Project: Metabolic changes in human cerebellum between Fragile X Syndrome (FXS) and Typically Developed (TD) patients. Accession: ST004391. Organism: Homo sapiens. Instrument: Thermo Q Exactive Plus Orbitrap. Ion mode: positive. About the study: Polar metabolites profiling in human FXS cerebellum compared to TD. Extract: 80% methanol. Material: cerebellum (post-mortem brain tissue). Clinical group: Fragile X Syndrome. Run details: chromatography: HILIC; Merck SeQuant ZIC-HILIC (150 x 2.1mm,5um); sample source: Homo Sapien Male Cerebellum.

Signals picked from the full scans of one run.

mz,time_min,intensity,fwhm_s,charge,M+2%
182.118,10.43,2.0e4,19,-,-
115.095,10.43,1.9e4,19,-,-
130.050,10.46,1.6e5,12,-,-
349.062,10.46,8.5e4,13,-,-
830.590,10.46,7.4e4,13,-,-
134.081,10.46,4.5e4,40,-,-
538.168,10.46,4.2e4,6,-,-
365.036,10.46,4.0e4,13,-,-
363.013,10.46,3.6e4,10,-,-
102.055,10.46,3.5e4,10,-,-
158.045,10.46,3.4e4,9,-,-
119.090,10.46,2.5e4,20,-,-
225.185,10.46,1.7e4,12,-,-
212.091,10.48,1.6e5,15,-,-
277.103,10.48,1.2e5,10,-,-
263.088,10.48,3.2e4,9,-,-
371.044,10.48,3.1e4,7,-,-
133.134,10.48,2.4e4,9,-,-
270.148,10.48,2.3e4,16,-,-
140.996,10.48,2.2e4,13,-,-
766.930,10.51,6.8e4,25,-,-
158.992,10.51,3.3e4,151,-,-
444.332,10.51,2.4e4,60,-,-
258.170,10.51,2.3e4,20,-,-
138.091,10.53,2.7e4,23,-,-
219.175,10.53,2.6e4,48,-,-
258.207,10.53,1.8e4,9,-,-
712.007,10.56,9.6e4,28,-,-
712.151,10.56,8.6e4,22,-,-
242.642,10.56,3.6e4,12,-,-
297.242,10.56,3.3e4,161,-,-
192.138,10.56,2.5e4,7,-,-
766.776,10.58,1.1e5,12,-,-
336.882,10.58,2.5e4,10,-,-
182.191,10.58,2.2e4,6,-,-
138.055,10.58,1.8e4,10,-,-
230.911,10.61,2.4e4,18,-,-
712.078,10.63,1.3e5,6,-,-
766.852,10.63,8.5e4,16,-,-
261.037,10.63,7.8e4,12,-,-
262.092,10.63,2.8e4,9,-,-
229.236,10.63,2.5e4,23,-,-
174.113,10.63,2.2e4,16,-,-
166.123,10.63,2.0e4,44,-,-
194.154,10.63,1.5e4,10,-,-
766.699,10.65,8.2e4,15,-,-
830.673,10.65,7.2e4,23,-,-
830.506,10.65,5.3e4,10,-,-
124.087,10.65,4.4e4,53,-,-
711.863,10.65,3.8e4,32,2,-
664.540,10.65,3.4e4,26,-,-
181.122,10.65,2.7e4,18,-,-
180.904,10.65,2.5e4,28,-,-
663.454,10.65,1.9e4,23,-,-
137.071,10.65,1.8e4,12,-,-
532.385,10.68,8.1e4,81,1,-
766.622,10.68,6.5e4,34,-,-
767.084,10.68,3.1e4,10,-,-
187.108,10.68,2.6e4,19,-,-
155.921,10.68,2.5e4,35,-,-
254.898,10.68,1.9e4,15,-,-
133.134,10.68,1.8e4,16,-,-
156.984,10.68,1.7e4,7,-,-
766.544,10.70,7.3e4,26,-,-
212.957,10.70,2.6e4,72,-,-
128.082,10.70,1.8e4,16,-,-
830.255,10.73,6.1e4,18,2,-
155.997,10.73,2.7e4,53,-,-
711.791,10.75,5.7e4,18,-,-
166.086,10.75,3.2e4,259,-,-
149.096,10.75,2.1e4,32,-,-
184.170,10.75,1.8e4,7,-,-
139.942,10.75,1.7e4,12,-,-
112.018,10.78,5.2e4,38,-,-
151.087,10.78,2.0e4,9,-,-
107.050,10.80,2.3e4,7,-,-
325.220,10.80,2.3e4,57,-,-
176.144,10.80,1.7e4,13,-,-
316.285,10.80,1.6e4,15,-,-
418.379,10.82,2.8e4,19,-,-
124.059,10.82,2.3e4,18,-,-
166.065,10.85,2.4e4,58,-,-
192.138,10.85,2.2e4,13,-,-
262.970,10.85,2.1e4,25,-,-
712.221,10.87,8.2e4,20,-,-
190.050,10.87,2.9e4,63,-,-
294.228,10.87,2.4e4,25,-,-
120.089,10.87,2.3e4,61,-,-
684.202,10.87,2.3e4,22,-,-
174.007,10.87,1.8e4,22,-,-
532.440,10.90,2.8e4,34,-,-
238.936,10.90,2.6e4,47,-,-
141.051,10.90,2.2e4,59,-,-
79.042,10.90,1.8e4,15,-,-
272.222,10.90,1.6e4,18,-,-
709.516,10.92,2.9e4,51,-,-
195.088,10.92,2.3e4,12,-,-
211.169,10.92,2.1e4,20,-,-
390.349,10.92,1.9e4,20,-,-
159.157,10.92,1.8e4,15,-,-
